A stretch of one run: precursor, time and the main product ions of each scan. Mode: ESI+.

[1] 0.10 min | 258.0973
145.0215|152,153.1399|188,155.1196|187,161.1764|213,186.0692|278,199.9886|378,201.0980|246,211.1902|338,212.1657|160,213.2719|296,215.2729|349,240.1706|999,241.1176|497,249.1711|502

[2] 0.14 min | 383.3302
107.1450|44,157.1300|143,163.2088|141,239.2226|64,245.2462|44,247.2350|272,265.2663|42,285.1169|86,299.0216|87,322.9509|47,324.7751|86,355.3201|86,365.3171|999,366.3775|49

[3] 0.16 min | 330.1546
145.0525|351,186.0132|999,211.0064|545,244.9345|362,248.0472|462,254.3221|281,258.0126|562,267.1487|191,272.1290|217,284.0201|288,285.2387|224,311.1999|290,312.1106|833,313.1536|479

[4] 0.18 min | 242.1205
109.0908|121,121.0882|149,161.1008|113,171.0941|248,177.0567|145,182.1472|975,183.1697|408,184.1565|290,188.1983|132,196.2250|303,197.9531|746,200.0853|657,224.2516|501,225.2151|999

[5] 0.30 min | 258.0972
87.0766|34,88.0993|102,152.0226|45,159.9093|51,173.1334|65,181.9980|39,186.0746|58,199.0509|53,214.1279|60,215.0687|74,239.1385|79,240.1454|366,241.1045|133,258.0994|999

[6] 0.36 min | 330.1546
145.0625|203,186.0770|999,187.0960|215,211.0712|339,244.9101|311,247.9915|222,253.0428|180,258.0512|261,270.1121|138,272.1286|324,286.9763|226,311.0115|224,312.0758|534,313.2191|511

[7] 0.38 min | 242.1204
57.9783|158,105.1010|164,115.0361|202,156.9816|229,171.1784|260,182.2322|999,183.1863|218,185.1028|158,197.1013|192,198.9417|212,199.9507|302,200.7872|283,223.1591|252,224.2197|797

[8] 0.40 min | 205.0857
119.0062|166,130.0522|101,135.1783|79,145.0914|256,146.9579|271,149.0802|999,163.1127|205,164.0555|150,165.1109|60,177.0666|229,187.1885|241

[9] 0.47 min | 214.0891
81.0812|92,105.0513|349,123.0934|120,154.0558|152,157.9508|55,167.0097|269,168.0804|299,173.0974|267,179.2215|173,196.0807|999,197.0764|814

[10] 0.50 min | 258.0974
133.1703|353,155.1647|188,167.9682|216,186.0285|999,190.1631|229,193.9696|187,197.1095|214,198.1044|205,199.1411|600,215.0244|518,217.0068|401,240.2358|891,241.1383|987,243.0835|260

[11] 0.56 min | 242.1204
109.0959|87,124.1478|188,128.1602|64,156.9552|194,182.1316|999,196.2256|263,197.2399|235,200.2161|85,200.9638|168,214.2365|98,215.9156|62,223.2395|126,224.2718|842,225.1270|238

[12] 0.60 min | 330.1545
124.1528|163,171.1645|182,172.1961|177,186.1531|999,187.1758|250,240.9470|284,244.9767|202,248.0157|399,249.0238|283,269.1630|384,270.1132|300,295.2193|411,312.2769|523,313.2830|849

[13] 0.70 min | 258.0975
58.9334|194,82.9333|241,141.1810|318,186.0451|303,187.1699|269,190.1619|135,192.1650|133,202.0949|258,213.0162|281,217.0038|257,228.1155|142,230.0889|148,240.0659|999,241.1105|794

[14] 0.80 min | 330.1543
145.0571|548,186.1190|997,245.0952|300,248.0625|320,249.0345|420,252.9788|484,254.0295|395,256.1439|238,258.0183|307,272.0332|206,288.1343|561,289.0302|225,312.2778|999,313.3070|263

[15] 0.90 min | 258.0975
101.1045|149,137.0576|179,156.1810|234,159.0986|145,169.1968|160,176.1672|149,177.2223|124,186.0820|261,194.0677|162,198.2290|136,216.1472|432,216.9550|429,240.2135|999,241.1938|658

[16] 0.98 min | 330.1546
171.0659|193,186.1213|999,244.9980|190,248.1038|212,253.9804|162,258.2288|162,268.0096|146,270.2234|278,271.0246|254,272.1945|358,288.9261|287,312.3358|463,313.1591|825,315.8927|154

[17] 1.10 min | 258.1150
120.1275|109,163.1265|127,171.1081|212,185.9977|170,197.8872|375,200.0967|199,202.0868|196,212.9443|246,216.1560|452,216.9742|380,230.0606|148,234.9581|222,240.2399|346,241.2420|999

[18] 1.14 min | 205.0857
59.0309|46,135.0698|109,145.1132|224,146.9053|378,148.9986|999,159.1724|38,163.0078|91,164.0190|269,165.0000|39,178.1160|30,188.1694|32

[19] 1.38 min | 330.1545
186.0699|974,244.8779|824,247.9853|513,253.1470|359,254.0675|351,258.0762|342,268.7676|292,270.1402|999,272.1711|485,274.1337|311,285.0372|351,311.2967|313,312.2069|873,313.2500|462

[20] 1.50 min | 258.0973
104.0097|223,121.0957|139,152.0924|140,162.1169|169,173.0747|168,195.1553|121,199.0850|144,201.9472|157,217.0191|300,230.0526|149,239.2224|337,240.2130|778,241.2502|999,249.0281|241

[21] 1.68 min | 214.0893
58.0545|418,98.0856|122,99.1214|153,136.1059|328,155.9334|130,170.0014|300,172.8389|999,197.2439|459

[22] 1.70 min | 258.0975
86.1226|75,105.0969|185,113.0939|105,117.1102|88,122.0926|94,142.1460|89,182.1773|183,190.1465|87,202.1194|79,214.2411|108,217.0893|517,223.1332|112,240.0139|724,241.1554|999

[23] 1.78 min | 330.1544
164.9274|185,186.1230|820,248.0249|543,249.1104|294,253.0824|252,255.3087|276,256.1222|187,268.0553|245,270.9188|449,288.9060|345,293.1396|172,311.2795|224,312.1529|738,313.1309|999

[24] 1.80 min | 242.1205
81.0174|315,99.0102|255,174.1024|327,181.1388|196,182.2275|976,197.8724|999,198.8254|227,200.2418|202,201.0172|563,207.2199|254,211.1148|216,224.1664|739,225.1206|699,227.0898|175

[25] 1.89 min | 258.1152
164.1768|132,186.0988|462,196.8971|101,198.0525|220,198.8789|171,200.0342|96,212.1636|279,214.9784|276,216.1011|290,216.9840|531,228.2161|94,233.2230|323,239.2733|424,239.9722|999

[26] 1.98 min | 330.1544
145.1175|174,186.1264|670,245.0179|393,248.0874|400,248.9545|192,253.0306|175,255.2875|141,269.7907|303,283.2672|150,287.2526|133,288.9734|216,300.8564|117,312.1142|999,313.2694|380

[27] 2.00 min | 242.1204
83.0890|526,154.1942|303,157.0792|323,165.0367|264,169.1807|293,182.0719|999,184.9793|211,186.1101|171,189.1512|171,196.0464|556,197.1811|190,201.2376|277,213.2511|277,224.1068|594

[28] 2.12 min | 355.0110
143.1176|27,239.1072|36,247.0330|207,248.0173|24,265.0484|38,266.9492|24,292.9598|371,294.9563|436,309.0090|999,310.9470|128,337.0565|609,338.0381|34

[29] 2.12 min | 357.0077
240.9695|28,247.1820|119,267.0520|68,292.9214|47,294.1530|34,295.0013|386,296.1523|57,297.0034|408,309.9977|96,310.9944|999,312.0378|43,312.9466|163,338.0273|115,339.0114|718

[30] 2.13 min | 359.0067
243.1279|166,247.1486|205,269.1520|49,296.1454|95,297.0029|427,297.9949|135,298.9564|521,311.9531|221,313.0117|999,314.0096|53,315.1348|201,339.1011|177,340.0003|168,341.0585|642

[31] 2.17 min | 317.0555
259.1137|24,271.0105|999,272.0199|28,273.1778|40,281.3259|27,289.0865|200,299.0621|566

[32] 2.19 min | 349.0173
171.0425|64,187.0012|57,189.9645|57,199.0488|105,201.0168|48,215.0325|582,233.0065|52,233.0430|182,245.0066|40,246.0143|51,259.0222|224,261.0379|569,305.0277|977,349.0173|999

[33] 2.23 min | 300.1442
168.1263|41,199.0052|34,212.1094|69,240.1563|91,240.9248|63,242.1133|999,254.1979|117,256.1069|562,271.2171|90,272.1186|90,282.0355|381,283.1475|327,284.9571|62,291.7807|38

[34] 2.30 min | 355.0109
238.8998|112,247.0988|142,267.0146|76,281.1890|81,292.9523|391,294.8589|413,297.0585|98,309.0023|780,310.0943|53,311.0495|187,323.1205|138,327.2530|60,336.9122|999,337.8357|64

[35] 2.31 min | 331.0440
225.0077|41,231.0352|33,269.0062|120,271.1601|31,287.0306|999,298.0899|90,299.1404|37,303.1274|23,313.1510|106,314.1644|57

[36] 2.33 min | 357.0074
241.1267|60,247.2434|154,257.1950|63,295.0602|311,297.0443|511,298.2027|197,311.0208|714,313.1266|98,315.1563|265,325.2696|72,338.1810|197,339.1310|999,340.1436|184,348.7929|196

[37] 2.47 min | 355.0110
191.0282|208,223.0445|233,267.1684|172,273.0300|484,281.2097|207,293.0134|127,295.0166|999,297.2067|142,299.0244|96,308.9529|301,311.0143|129,323.1285|280,337.0558|524,338.0945|106

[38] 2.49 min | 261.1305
85.0534|543,97.0407|557,124.0662|188,138.1459|654,138.9851|283,179.1423|315,196.1274|144,201.2093|999,202.1764|263,203.1818|349,215.0786|479,217.0942|342,229.0134|823,243.2167|760

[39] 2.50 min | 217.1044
135.0785|443,142.9908|117,155.1511|571,155.9612|60,157.0464|238,159.0909|76,161.1859|258,171.0786|268,173.1331|598,175.1907|262,175.9683|271,189.1381|999,199.1015|833,203.0723|60

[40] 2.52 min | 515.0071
104.9919|338,186.9951|999,268.9982|476

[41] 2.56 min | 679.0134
104.9918|115,186.9950|473,268.9980|999

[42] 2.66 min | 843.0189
514.9326|255,596.8718|85,677.6713|52,678.8993|999,679.5831|25,760.9486|446

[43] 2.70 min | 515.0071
104.9919|330,186.9950|999,268.9981|466

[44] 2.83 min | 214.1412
94.0649|8,95.0680|8,119.0601|15,120.0634|15,168.0757|7,196.0950|14,214.1408|999

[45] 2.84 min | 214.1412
95.0981|69,121.1060|132,123.0344|82,126.1688|120,140.1736|94,158.1582|95,161.1748|124,168.0730|95,169.1209|97,171.9971|48,179.1136|272,186.0550|51,196.1266|999,197.2133|781

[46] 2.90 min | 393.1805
126.0671|279,155.0602|186,170.0676|216,207.1304|125,310.9217|231,333.1442|144,335.0875|128,337.0904|999,347.1036|128,357.1950|67,361.1651|65,374.1793|60,375.1845|363,376.3102|101

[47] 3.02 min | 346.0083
112.0992|369,168.0343|78,183.9928|44,186.0083|91,186.0449|113,199.0163|147,212.0241|157,214.0383|116,214.0495|65,229.9982|94,243.0059|249,258.0293|999,284.0196|45,302.0181|472

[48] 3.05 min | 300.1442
129.1022|21,240.0815|53,256.1326|54,258.8615|31,282.3311|114,283.1081|999

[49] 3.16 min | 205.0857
94.8585|383,105.0699|379,121.1007|431,135.0781|356,135.1192|434,145.1005|811,163.9673|544,164.9206|999,188.0700|785

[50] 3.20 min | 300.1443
99.0110|45,240.0138|33,241.1841|78,254.2074|50,255.1063|29,256.0117|87,259.0006|22,283.0972|999

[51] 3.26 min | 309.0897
129.1291|125,130.1219|100,145.1713|90,171.1015|87,176.1914|92,177.0823|89,218.2351|89,219.1753|83,220.1582|81,276.1522|170,277.2409|999,281.1996|135,290.3593|101,291.2195|888

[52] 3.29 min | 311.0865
179.1507|43,195.2310|152,237.2331|53,251.2626|68,252.2441|81,253.3116|77,255.1955|45,267.0922|55,269.3257|75,270.2570|45,274.9483|138,283.1985|47,293.2424|999,294.2036|77

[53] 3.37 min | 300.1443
225.2113|21,255.1874|21,256.0612|100,259.3053|30,281.1931|23,282.2932|100,283.1196|999

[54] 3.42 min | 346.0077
112.0992|370,168.0342|75,186.0082|94,186.0448|109,199.0161|136,212.0240|153,214.0381|107,214.0496|55,229.9981|92,243.0058|232,258.0292|999,284.0200|48,302.0180|467,327.1942|39

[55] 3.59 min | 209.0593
149.0261|999,167.0157|534,191.0211|984,192.0226|23

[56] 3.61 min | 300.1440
135.0534|49,170.2047|42,184.0733|37,225.1590|43,226.2354|30,228.1790|35,241.2757|27,256.0028|87,257.0142|43,259.0747|45,265.1306|28,272.2502|53,282.1541|224,283.1110|999

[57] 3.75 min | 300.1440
95.1080|21,225.1945|24,228.1564|35,237.1340|18,240.0835|31,254.2024|47,255.2079|51,256.0001|114,259.0820|54,264.1411|24,265.2019|23,282.0679|188,283.1526|334,300.1428|999

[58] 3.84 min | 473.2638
303.0990|95,372.3019|68,390.9782|305,402.2598|79,413.1240|526,414.1893|75,415.2288|159,417.3085|182,427.3275|100,429.0308|300,437.3652|287,455.1169|999,456.1737|277,464.9757|74

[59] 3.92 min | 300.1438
223.1680|72,225.1523|42,239.0844|36,240.0649|69,244.1578|26,256.0158|66,258.1345|32,259.0193|23,268.2620|57,271.0935|32,283.1250|999

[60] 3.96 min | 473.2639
311.2512|86,357.1779|91,391.1387|104,413.1597|274,414.4484|161,415.2416|261,417.3415|152,429.0141|196,437.4707|197,441.1130|114,454.3075|276,455.3134|999,456.3229|164,473.2626|475

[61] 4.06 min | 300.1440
144.9414|40,175.0699|33,205.1342|40,214.9828|35,217.2654|39,220.2669|45,223.7567|57,225.1938|88,239.9608|94,255.9549|104,262.0392|37,268.1976|42,282.2244|306,283.1397|999

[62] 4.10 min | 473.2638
357.2113|282,385.2129|132,409.0725|129,413.0400|307,415.1063|430,417.3617|96,429.3159|195,429.9814|126,436.9105|210,437.5343|170,445.7059|116,454.6886|209,455.3951|999,464.4036|185

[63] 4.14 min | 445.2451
145.1043|137,149.0442|110,164.9537|110,197.0801|194,213.9678|107,220.9736|106,300.1453|259,341.0175|579,348.2962|106,385.3098|197,399.3288|178,409.3087|202,427.3211|470,445.2436|999

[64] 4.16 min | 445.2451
197.1116|35,315.2538|36,331.2840|40,333.1747|37,385.1116|193,387.1133|96,389.2594|34,399.4203|45,401.7646|39,409.1983|124,427.1949|482,428.3322|124,429.0932|999,436.8442|55

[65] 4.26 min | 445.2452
147.0645|133,168.9781|129,169.0718|129,197.0808|400,209.2173|124,262.2087|128,263.2048|146,300.1434|282,341.0172|531,409.3088|254,411.4706|133,427.3197|663,435.0638|128,445.2422|999

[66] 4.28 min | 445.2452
315.1617|44,333.2885|35,340.9651|66,385.0656|178,387.1425|97,401.0847|45,409.2846|225,413.3346|38,417.3803|32,427.2700|622,428.2638|97,429.0510|999,436.1357|45,436.8815|66

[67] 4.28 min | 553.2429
164.9199|65,195.0388|50,229.9658|44,261.0517|55,355.1834|50,359.4369|50,369.1811|147,381.8402|51,387.4706|60,435.1719|133,439.1270|426,465.1859|57,495.1895|999,516.8917|52

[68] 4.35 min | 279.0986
148.9714|198,205.0585|999,261.3016|48

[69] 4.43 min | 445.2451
341.1155|95,363.0809|70,384.0392|53,385.1030|148,387.1481|156,388.9818|60,391.4749|52,401.1898|111,409.3130|264,426.4005|75,427.3264|594,428.3915|95,429.0985|999,436.8821|76

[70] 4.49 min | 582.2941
92.0213|73,115.9552|69,135.1688|69,145.9839|79,191.1499|67,222.1412|69,322.3446|68,355.9549|85,369.1833|139,373.3008|65,439.1283|240,443.9055|88,482.2853|92,495.1894|999

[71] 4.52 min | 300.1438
125.0742|92,154.1930|91,193.2166|367,200.2414|103,213.1060|221,230.1964|261,240.1165|130,240.8298|117,243.2508|391,256.1083|161,265.3138|179,270.2002|166,282.1644|912,283.1089|999

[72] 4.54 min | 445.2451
333.2619|83,353.2176|36,360.1125|37,367.3572|73,368.8087|44,384.6751|69,385.3491|113,387.1402|40,389.1894|41,404.0938|65,409.2903|175,427.2753|515,429.0213|999,436.8390|41

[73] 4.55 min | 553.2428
96.0631|56,144.8447|62,194.8680|58,195.0388|93,222.9189|56,230.1467|64,238.2835|59,322.2338|63,323.7667|57,337.9951|63,369.1864|116,439.1280|340,495.1900|999,503.7983|67

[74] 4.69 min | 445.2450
333.0984|107,362.9350|74,367.3420|33,385.1540|162,387.1216|119,399.4067|33,401.1448|28,403.2655|35,409.3715|130,410.1932|29,427.3478|310,429.0356|999,429.6510|33,436.8722|64

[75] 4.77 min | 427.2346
185.0742|600,203.1509|130,269.2085|168,287.2065|64,297.2982|217,313.2245|55,315.2232|999,345.0045|88,367.1576|50,368.9919|61,391.2846|55,409.3492|440,410.2850|226,418.8852|53

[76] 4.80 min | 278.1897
91.0190|85,105.1372|64,154.9835|34,191.1159|32,222.1640|27,233.1255|999

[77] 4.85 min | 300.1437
199.0619|52,238.2004|113,239.2489|184,240.1037|80,242.0506|104,256.1592|216,259.0251|213,264.3313|314,265.0615|91,268.1757|73,272.0725|102,276.8535|75,282.2794|999,283.1894|749

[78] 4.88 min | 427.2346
185.1054|570,203.1006|192,269.2126|138,297.1964|156,313.3157|44,315.2560|999,343.0356|68,345.0287|87,367.1327|62,369.0762|80,391.2298|62,395.3322|35,409.3195|430,410.3767|260

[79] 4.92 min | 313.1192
83.0981|537,95.1093|34,174.9881|177,183.0739|49,201.1274|39,226.9652|54,231.0582|42,239.2281|81,253.1496|141,257.0091|999,277.2244|51,285.2492|34,295.2289|225,296.2465|40

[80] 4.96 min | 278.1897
91.0972|105,117.0615|96,155.1760|33,164.1043|30,197.0947|49,219.1154|26,220.1288|97,221.1056|61,222.2256|90,233.1169|999,234.1471|59,237.0367|35,260.2765|191,261.3169|175

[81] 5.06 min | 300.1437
90.1136|33,137.1759|23,168.1148|32,200.1336|29,212.1176|31,215.1813|34,227.2167|21,230.1131|23,239.9077|40,240.8592|25,259.0250|23,282.3260|121,283.1223|152,300.1407|999

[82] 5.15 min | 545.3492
267.0953|120,345.3016|287,387.0669|315,463.1336|170,485.0259|589,485.9863|208,487.2502|439,489.2481|155,501.0956|529,518.9873|135,526.5306|265,527.4623|999,528.3353|213,536.6852|431

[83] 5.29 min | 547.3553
252.2073|41,262.2096|55,371.1027|67,459.2689|40,487.1875|156,488.3282|53,489.2683|93,491.3227|34,503.0384|82,528.6584|381,529.4550|958,530.3337|999,538.3536|114,540.9455|81

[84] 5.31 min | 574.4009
455.3082|138,488.3289|142,489.1664|129,513.4622|126,514.4500|224,517.1710|111,529.7575|170,531.3125|92,538.4941|90,539.4116|103,555.8502|536,556.5792|999,557.3498|456,565.5734|218

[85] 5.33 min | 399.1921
199.1113|84,255.2019|81,273.1205|33,299.1319|577,339.1699|21,343.0869|999,353.3136|24,381.3147|107

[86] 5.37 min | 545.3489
184.1112|222,328.2144|161,387.2492|358,389.2361|438,459.1475|219,485.2434|674,486.0819|401,500.4322|300,509.5269|612,518.7097|285,521.8556|149,526.5304|999,527.4859|739,529.1608|155

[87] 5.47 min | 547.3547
371.2564|37,403.2479|28,404.2553|29,431.2057|22,465.2290|27,486.1191|44,487.2814|132,488.3961|25,489.1413|35,503.7760|27,528.5684|333,529.4118|999,530.3649|922,538.1844|100

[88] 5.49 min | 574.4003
455.2330|153,487.4234|237,488.2802|489,489.1297|149,514.2781|271,515.2777|208,516.2208|163,530.3286|147,531.2601|141,555.5649|627,556.4446|999,557.4334|470,565.0692|207,566.0140|159

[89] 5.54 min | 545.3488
139.0832|264,205.2300|140,285.2806|112,413.3460|54,415.3309|94,419.0274|222,422.6570|184,444.8522|375,503.0199|116,507.1026|326,526.7048|102,527.4766|999,528.3043|138

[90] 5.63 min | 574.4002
385.3981|146,421.0207|111,455.1821|323,487.2863|147,488.3753|757,514.4019|237,516.3279|258,538.4659|118,542.2880|117,555.3988|395,556.4940|999,557.3801|205,565.0238|218,574.3965|398

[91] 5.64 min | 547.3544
279.2541|28,368.6632|29,403.2233|33,435.4475|29,487.1363|187,488.1987|45,489.1203|56,503.5050|68,511.4245|23,528.6350|404,529.3964|999,530.3387|893,531.1593|25,538.3307|194

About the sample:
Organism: Homo sapiens
MS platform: LTQ Velos ETD
Study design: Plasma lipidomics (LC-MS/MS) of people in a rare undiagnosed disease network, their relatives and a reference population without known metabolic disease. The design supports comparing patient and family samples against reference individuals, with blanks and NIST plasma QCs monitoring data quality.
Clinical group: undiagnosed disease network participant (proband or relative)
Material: blood plasma
Method: LC-MS/MS lipidomics positive mode
Project: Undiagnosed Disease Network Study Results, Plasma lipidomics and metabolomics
